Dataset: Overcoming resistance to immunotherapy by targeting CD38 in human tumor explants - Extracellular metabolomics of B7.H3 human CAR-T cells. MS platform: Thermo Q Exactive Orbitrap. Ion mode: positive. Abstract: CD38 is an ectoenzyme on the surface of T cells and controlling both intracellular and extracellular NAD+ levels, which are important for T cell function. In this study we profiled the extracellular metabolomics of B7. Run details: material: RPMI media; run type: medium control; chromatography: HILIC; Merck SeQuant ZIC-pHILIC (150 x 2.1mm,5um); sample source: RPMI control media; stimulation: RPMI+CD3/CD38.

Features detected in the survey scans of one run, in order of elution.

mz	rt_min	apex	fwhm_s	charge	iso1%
337.341	11.00	4.7e5	17	-	-
263.135	11.00	2.8e5	18	-	-
279.159	11.00	2.7e5	66	-	-
471.219	11.02	2.3e6	15	1	23
525.222	11.02	1.1e6	7	1	19
317.146	11.02	8.0e5	21	-	-
912.598	11.02	5.0e5	12	-	-
261.072	11.02	4.4e5	9	-	-
170.093	11.02	4.0e5	36	-	-
301.150	11.04	7.1e5	16	-	-
257.124	11.04	5.6e5	16	-	-
187.119	11.04	4.1e5	13	-	-
833.336	11.04	3.1e5	14	-	-
114.103	11.04	2.9e5	12	-	-
83.060	11.06	2.6e6	9	-	-
440.149	11.06	2.1e6	13	-	-
519.124	11.06	1.6e6	10	1	29
521.112	11.06	9.6e5	13	-	-
362.172	11.06	6.4e5	8	-	-
265.112	11.06	5.5e5	21	-	-
351.150	11.06	5.4e5	18	-	-
200.201	11.06	4.0e5	110	-	-
158.093	11.06	3.8e5	14	-	-
359.153	11.08	2.3e6	12	1	20
341.164	11.08	2.2e6	8	2	31
363.168	11.08	2.1e6	13	1	16
548.261	11.08	1.6e6	10	1	19
247.104	11.08	1.5e6	13	1	13
457.131	11.08	1.3e6	13	1	21
415.149	11.08	8.7e5	12	-	-
257.161	11.08	8.5e5	12	-	-
203.114	11.08	8.4e5	10	-	-
84.292	11.08	6.0e5	14	-	-
275.171	11.08	5.8e5	10	-	-
260.113	11.08	5.6e5	16	-	-
291.166	11.08	4.9e5	13	-	-
518.127	11.08	4.8e5	8	-	-
340.666	11.08	4.4e5	10	-	-
242.102	11.08	3.3e5	12	-	-
375.128	11.08	3.3e5	10	-	-
